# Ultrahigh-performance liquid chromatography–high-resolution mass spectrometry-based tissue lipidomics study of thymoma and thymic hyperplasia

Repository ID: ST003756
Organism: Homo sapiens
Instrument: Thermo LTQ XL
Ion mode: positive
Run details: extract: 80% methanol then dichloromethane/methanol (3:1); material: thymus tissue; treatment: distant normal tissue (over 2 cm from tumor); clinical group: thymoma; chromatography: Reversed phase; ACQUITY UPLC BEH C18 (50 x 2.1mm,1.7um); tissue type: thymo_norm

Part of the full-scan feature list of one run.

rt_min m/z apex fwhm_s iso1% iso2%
7.25 198.693 3.9e3 23 - -
7.25 835.600 2.8e3 19 - -
7.29 720.551 7.9e3 16 - -
7.31 429.269 2.6e3 9 - -
7.33 740.521 5.6e4 11 40 8
7.33 198.697 3.9e3 7 - -
7.34 784.615 3.0e3 12 - -
7.36 158.117 6.6e3 8 - -
7.38 145.169 8.3e4 19 - -
7.40 123.055 4.5e4 26 - -
7.40 792.586 3.4e3 11 41 -
7.40 127.086 2.7e3 75 - -
7.42 766.535 2.0e4 12 42 12
7.42 196.811 6.6e3 6 - -
7.44 660.554 5.1e4 10 28 6
7.44 579.579 3.1e3 14 38 -
7.45 612.591 7.2e4 10 27 7
7.45 632.523 4.2e4 9 27 5
7.45 531.349 4.9e3 63 - -
7.47 797.584 3.4e3 18 - -
7.49 572.486 1.3e4 59 - -
7.49 198.698 3.7e3 10 - -
7.51 115.122 3.4e4 9 - -
7.51 798.598 3.5e3 13 53 -
7.51 138.091 2.8e3 7 - -
7.51 198.700 2.8e3 10 - -
7.53 196.806 5.4e3 10 - -
7.53 172.152 3.8e3 29 - -
7.53 794.778 2.6e3 11 - -
7.55 796.581 6.3e3 17 - -
7.55 682.360 2.9e3 42 - -
7.55 461.271 2.6e3 25 - -
7.57 195.122 2.2e4 39 - -
7.57 494.563 1.1e4 12 37 -
7.57 150.112 8.1e3 40 - -
7.57 524.501 6.4e3 10 - -
7.57 100.511 6.0e3 9 - -
7.57 139.050 4.7e3 52 - -
7.58 932.619 5.1e3 9 - -
7.60 191.085 3.3e3 12 - -
7.66 119.089 5.5e3 50 - -
7.68 720.552 6.8e4 12 30 7
7.70 634.622 2.8e3 32 - -
7.75 537.166 4.9e3 8 - -
7.75 762.526 4.7e3 16 55 -
7.75 638.605 3.3e3 11 41 -
7.77 145.169 8.2e4 7 - -
7.77 710.568 3.0e3 19 - -
7.79 742.536 2.7e4 12 38 9
7.79 303.308 2.7e3 41 - -
7.83 811.601 8.5e3 14 31 -
7.83 692.556 3.0e3 15 - -
7.85 746.567 3.6e4 13 37 -
7.85 196.795 6.3e3 3 41 -
7.88 273.493 5.0e3 18 - -
7.90 796.581 1.5e4 14 41 15
7.90 812.540 1.0e4 21 51 -
7.90 774.598 8.1e3 9 - -
7.90 768.573 7.0e3 8 - -
7.90 568.594 6.6e3 5 - -
7.90 568.533 5.0e3 5 - -
7.90 568.616 3.4e3 11 - -
7.90 794.765 3.4e3 21 - -
7.90 748.572 2.9e3 16 - -
7.92 568.584 1.2e4 4 - -
7.92 610.048 2.7e3 7 - -
7.94 568.550 1.3e4 13 37 -
7.94 740.542 5.6e3 9 44 -
7.94 611.238 5.0e3 13 - -
7.94 612.227 3.1e3 16 - -
7.94 610.349 3.0e3 7 - -
7.94 142.143 2.9e3 12 - -
7.94 115.086 2.8e3 92 - -
7.95 612.158 1.1e4 12 40 -
7.95 196.802 9.5e3 17 - -
7.95 616.171 5.7e3 11 - -
7.95 769.577 4.2e3 12 - -
7.95 613.211 4.2e3 9 - -
7.95 569.594 4.0e3 9 - -
7.95 612.115 2.6e3 6 - -
7.97 152.548 6.3e3 12 - -
7.97 775.601 5.6e3 8 - -
7.97 152.798 4.6e3 11 - -
7.97 218.211 4.3e3 13 - -
7.97 611.123 3.6e3 8 - -
7.97 611.108 2.7e3 11 - -
7.97 153.047 2.6e3 12 - -
7.97 171.185 2.5e3 11 - -
7.99 198.688 5.3e3 16 - -
8.00 610.201 2.8e4 11 60 44
8.00 611.203 1.6e4 13 - -
8.00 610.152 1.5e4 16 63 41
8.00 610.138 1.3e4 9 59 41
8.00 610.219 1.2e4 13 54 51
8.00 611.219 7.0e3 16 - -
8.00 568.601 5.5e3 11 - -
8.00 568.524 5.0e3 15 - -
8.00 610.250 4.4e3 16 - -
8.00 610.096 4.2e3 15 - -
8.02 610.208 3.2e4 12 53 38
8.02 610.159 2.7e4 12 52 38
8.02 611.159 1.5e4 12 - -
8.02 610.233 1.4e4 8 62 38
8.02 568.586 1.4e4 10 41 -
8.02 610.131 1.1e4 10 63 41
8.02 610.225 8.5e3 18 - -
8.02 610.242 6.9e3 15 - -
8.02 568.609 5.8e3 8 - -
8.02 198.685 4.9e3 8 - -
8.02 613.155 4.7e3 11 - -
8.02 569.547 4.5e3 13 - -
8.02 568.518 4.5e3 10 - -
8.02 615.191 3.9e3 7 - -
8.02 634.538 3.4e3 16 - -
8.04 610.163 2.3e4 6 61 45
8.04 198.691 5.4e3 13 - -
8.04 157.133 3.1e3 30 - -
8.05 769.590 1.3e4 16 26 -
8.05 661.641 7.6e3 49 - -
8.05 556.492 3.5e3 5 - -
8.05 502.290 2.7e3 10 - -
8.07 756.550 8.8e3 15 51 -
8.09 102.130 3.3e3 8 - -
8.11 768.587 3.4e4 14 - -
8.11 138.054 1.2e4 22 - -
8.11 584.523 5.8e3 16 45 -
8.12 117.138 4.6e4 120 - -
8.12 794.603 2.5e4 13 48 15
8.12 660.553 4.8e3 15 39 -
8.14 272.222 2.8e3 92 - -
8.14 742.571 2.7e3 9 - -
8.18 111.091 3.5e4 146 5 -
8.20 660.638 1.7e4 52 - -
8.20 782.565 3.9e3 19 - -
8.22 600.517 1.3e4 13 36 -
8.23 158.117 3.7e3 73 - -
8.23 275.211 2.7e3 13 - -
8.25 788.541 4.0e4 25 42 -
8.27 196.807 6.2e3 7 - -
8.27 522.522 5.4e3 10 39 -
8.29 772.584 7.7e4 13 37 7
8.29 522.595 1.1e4 50 - -
8.29 724.524 3.0e3 14 - -
8.29 244.190 2.5e3 42 - -
8.31 180.080 3.1e3 21 - -
8.35 834.598 4.0e4 13 46 11
8.35 196.800 5.4e3 6 - -
8.38 614.182 2.9e3 4 - -
8.40 810.598 3.1e4 16 42 12
8.40 196.804 8.0e3 12 - -
8.40 708.417 5.8e3 13 - -
8.40 754.534 5.1e3 16 - -
8.40 708.612 4.2e3 10 - -
8.40 752.536 3.6e3 15 - -
8.40 778.569 3.3e3 16 - -
8.40 708.406 2.8e3 16 - -
8.42 708.476 1.6e4 15 26 -
8.42 708.578 5.2e3 16 43 -
8.42 663.431 4.9e3 13 - -
8.42 708.601 3.7e3 13 - -
8.42 708.368 2.8e3 14 - -
8.43 607.372 1.1e4 9 35 -
8.43 551.300 8.7e3 10 40 -
8.43 807.613 8.1e3 14 49 -
8.43 283.741 7.7e3 28 - -
8.43 721.503 6.2e3 16 - -
8.43 198.689 5.8e3 23 - -
8.43 750.555 3.9e3 17 - -
8.43 773.536 3.2e3 17 - -
8.45 764.571 3.3e4 14 49 13
8.45 152.331 1.7e4 7 - -
8.45 152.443 1.5e4 7 - -
8.45 734.524 8.1e3 14 - -
8.45 681.504 6.2e3 10 - -
8.45 722.523 5.2e3 11 59 -
8.45 779.582 4.4e3 10 - -
8.45 836.616 3.5e3 16 - -
8.45 170.122 3.0e3 12 - -
8.47 731.488 1.2e4 15 - -
8.47 709.483 1.1e4 15 29 -
8.47 607.363 6.7e3 9 - -
8.47 607.379 6.3e3 15 59 -
8.49 708.535 2.5e4 17 49 -
8.49 708.484 2.4e4 16 43 13
8.49 582.507 2.3e4 13 45 6
8.49 685.433 1.5e4 12 41 -
8.49 732.551 9.6e3 13 45 -
8.49 708.563 8.8e3 12 35 -
8.49 495.222 6.1e3 11 - -
8.49 680.529 5.1e3 9 - -
8.49 495.233 5.0e3 17 41 -
8.49 708.591 4.9e3 13 - -
8.49 701.408 4.9e3 10 - -
8.49 523.598 4.7e3 46 - -
8.49 777.565 4.7e3 16 - -
8.49 709.567 4.5e3 7 - -
8.49 708.429 3.9e3 13 - -
8.49 198.697 3.8e3 17 - -
8.49 736.501 3.7e3 14 38 -
8.49 794.760 3.4e3 24 - -
8.49 775.550 3.2e3 16 - -
8.49 709.462 3.1e3 13 - -
8.49 906.604 2.7e3 6 - -
8.49 722.497 2.5e3 10 - -
8.50 196.805 8.7e3 14 - -
8.50 177.130 5.0e3 16 - -
8.50 680.519 4.5e3 9 - -
8.50 735.528 4.4e3 14 - -
8.50 750.519 3.6e3 11 - -
8.50 612.193 3.0e3 13 - -
8.50 144.138 2.5e3 16 - -
8.52 708.463 8.2e3 15 44 -
8.52 708.443 5.5e3 12 - -
8.52 198.691 5.4e3 20 - -
8.52 495.241 5.0e3 5 41 -
8.52 680.435 4.4e3 10 - -
8.52 680.540 2.6e3 12 - -
8.52 708.389 2.5e3 14 - -
8.54 732.492 7.6e3 13 - -
8.54 708.464 6.5e3 5 55 -
8.54 608.368 5.7e3 11 - -
8.54 966.026 2.6e3 7 - -
8.54 198.683 2.5e3 21 - -
8.55 610.538 1.7e4 14 - -
8.55 658.538 1.4e4 10 36 -
8.55 686.569 8.7e3 13 37 -
8.55 495.225 4.9e3 4 41 -
8.55 708.572 4.7e3 19 66 -
8.55 551.289 3.3e3 19 - -
8.55 429.347 3.2e3 7 - -
8.55 719.603 3.1e3 20 - -
8.55 1011.691 2.8e3 21 - -
8.55 120.065 2.6e3 19 - -
8.57 770.603 3.1e4 14 41 11
8.57 518.454 3.4e3 29 - -
8.59 478.291 2.6e3 16 - -
8.62 611.542 5.1e3 15 - -
8.62 684.553 4.6e3 7 46 -
8.64 113.107 4.2e4 41 - -
8.66 712.585 4.4e3 14 55 -
8.66 198.694 3.7e3 11 - -
8.70 636.554 4.7e4 12 34 -
8.70 608.523 3.4e4 17 32 -
8.72 145.169 8.2e4 34 - -
8.72 116.143 4.3e4 92 5 4
8.72 982.674 2.9e3 34 - -
8.72 461.271 2.7e3 8 - -
8.72 312.362 2.7e3 14 - -
8.73 726.541 2.9e3 13 71 -
8.77 167.154 2.7e3 13 - -
8.79 983.011 3.0e3 15 - -
8.81 583.575 3.3e4 12 30 6
8.81 734.505 6.2e3 14 - -
8.81 520.506 6.1e3 14 38 -
8.81 700.525 3.7e3 14 - -
8.81 734.661 3.3e3 13 - -
8.84 756.548 8.4e3 14 - -
8.84 183.644 3.7e3 14 - -
8.84 638.559 2.6e3 21 - -
8.86 145.169 7.5e4 12 - -
8.86 814.556 9.0e3 24 - -
8.86 801.565 4.9e3 12 43 -
8.86 640.621 4.4e3 13 57 -
8.86 850.535 4.3e3 14 - -
8.86 730.536 3.9e3 17 42 -
8.88 798.597 5.5e3 14 46 -
8.88 962.762 2.7e3 27 - -
8.90 792.551 1.7e4 12 - -
8.90 734.482 3.6e3 12 - -
8.90 757.552 3.5e3 14 - -
8.90 734.650 3.4e3 8 - -
8.91 238.094 9.6e3 14 - -
8.91 734.544 9.3e3 8 43 -
8.91 768.550 6.6e3 14 - -
8.91 734.520 5.2e3 11 - -
8.91 198.691 4.2e3 12 - -
8.91 738.580 2.8e3 13 - -
8.93 196.799 7.6e3 6 - -
8.93 760.521 6.9e3 16 65 -
8.93 734.639 4.3e3 13 - -
8.93 815.559 4.2e3 24 - -
8.93 228.195 3.0e3 43 - -
8.95 734.605 1.1e4 15 - -
8.95 761.551 7.7e3 12 - -
8.95 793.554 7.5e3 13 - -
8.95 967.330 3.1e3 8 - -
8.95 731.639 3.0e3 14 - -
8.95 760.720 2.7e3 16 - -
8.97 760.561 1.9e4 15 - -
8.97 782.563 1.2e4 15 51 -
8.97 760.684 4.5e3 15 - -
8.97 769.553 4.0e3 9 - -
8.97 760.675 4.0e3 9 - -
8.98 273.493 5.6e3 18 - -
8.98 190.148 5.2e3 17 - -
8.98 564.533 4.8e3 13 - -
8.98 764.593 4.3e3 14 - -
8.98 284.206 3.4e3 20 - -
8.98 906.255 3.3e3 18 - -
8.98 944.539 2.8e3 12 - -
8.98 232.190 2.8e3 38 - -
8.98 774.249 2.8e3 10 - -
8.98 632.606 2.7e3 16 - -
9.00 876.550 5.8e3 14 58 -
9.00 198.696 4.5e3 10 - -
9.02 761.566 1.3e4 15 - -
9.02 810.628 8.6e3 15 42 -
9.02 761.627 6.0e3 22 - -
9.02 967.664 3.5e3 33 97 -
9.02 848.555 2.9e3 10 - -
9.04 810.559 4.8e3 8 - -
9.04 760.492 4.1e3 15 - -
9.04 760.475 3.8e3 6 46 -
9.04 190.399 2.5e3 18 - -
9.05 760.657 6.5e3 10 53 -
9.05 198.691 4.3e3 20 - -
9.05 429.342 2.9e3 4 - -
9.05 198.697 2.5e3 10 - -
9.07 760.485 4.7e3 13 - -
9.07 794.754 3.3e3 23 - -
9.07 326.268 2.6e3 14 - -
9.09 760.628 1.2e4 20 34 -
9.09 760.531 7.3e3 17 - -
9.09 783.635 3.0e3 24 - -
9.11 836.613 3.1e4 15 44 13
9.11 196.804 7.4e3 25 - -
9.11 810.568 7.2e3 15 43 -
9.11 810.638 5.3e3 19 - -
9.11 655.467 4.0e3 13 41 -
9.11 953.324 3.5e3 7 - -
9.11 832.578 3.0e3 17 - -
9.11 682.485 2.8e3 58 - -
9.11 810.667 2.8e3 13 - -
9.12 757.620 2.2e4 16 49 14
9.14 639.493 8.0e3 12 41 -
9.16 198.694 3.9e3 10 - -
9.18 166.086 4.7e3 24 - -
9.18 551.629 3.5e3 54 - -
9.18 112.050 3.2e3 14 - -
9.20 988.777 3.6e3 38 - -
9.21 952.655 4.0e3 15 - -
9.21 670.184 3.1e3 16 - -
9.21 550.553 2.9e3 13 - -
9.21 429.355 2.7e3 4 - -
9.23 636.554 1.9e4 13 53 -
9.23 582.580 5.7e3 12 - -
9.23 810.653 2.5e3 32 - -
9.25 787.623 3.4e3 10 - -
9.27 550.626 7.2e3 50 - -
9.27 566.548 5.5e3 12 31 -
9.27 143.081 3.6e3 20 - -
9.29 746.566 4.6e3 17 - -
9.29 809.650 4.5e3 17 - -
9.30 125.070 6.2e3 22 - -
9.32 938.314 3.9e3 32 - -
9.34 600.517 4.6e3 41 42 -
9.36 487.037 2.9e3 64 - -
9.38 151.061 4.6e3 22 - -
9.38 937.979 3.2e3 20 - -
9.38 788.548 2.9e3 18 - -
9.40 196.805 6.6e3 14 - -
9.40 923.638 3.5e3 36 - -
9.42 938.649 3.9e3 17 - -
9.43 583.594 6.1e3 13 - -
9.43 144.065 4.0e3 15 - -
9.45 117.138 4.1e4 16 - -
9.47 537.533 8.1e3 13 - -
9.47 786.713 3.2e3 12 63 -
9.49 582.591 1.7e4 13 - -
9.49 812.613 1.7e4 16 41 -
9.49 692.519 3.1e3 21 - -
9.49 786.471 2.7e3 11 - -
9.51 902.566 6.2e3 16 47 -
9.51 787.526 3.0e3 11 - -
9.51 592.564 2.8e3 15 - -
9.51 923.971 2.8e3 26 - -
9.53 808.578 1.1e4 12 62 -
9.53 787.577 7.6e3 12 26 -
9.53 787.564 6.5e3 14 - -
9.53 198.690 4.0e3 20 - -
9.53 538.536 3.2e3 13 - -
9.54 196.808 6.7e3 5 - -
9.54 196.652 4.2e3 17 - -
9.54 907.257 2.8e3 54 - -
9.56 786.538 7.1e3 11 57 -
9.56 840.570 4.1e3 22 46 -
9.58 786.561 1.3e4 13 - -
9.58 786.526 5.7e3 21 - -
9.58 786.484 3.5e3 14 - -
9.58 787.678 3.3e3 10 - -
9.58 682.360 3.2e3 22 - -
9.60 786.579 1.6e4 17 - -
9.63 632.606 2.9e3 13 - -
9.65 787.567 5.0e3 5 - -
9.65 924.643 3.1e3 4 - -
9.65 244.190 3.0e3 51 - -
9.65 203.052 2.6e3 42 - -
9.67 768.520 2.7e3 9 - -
9.69 794.565 1.0e4 14 - -
9.71 658.538 1.1e4 13 37 -
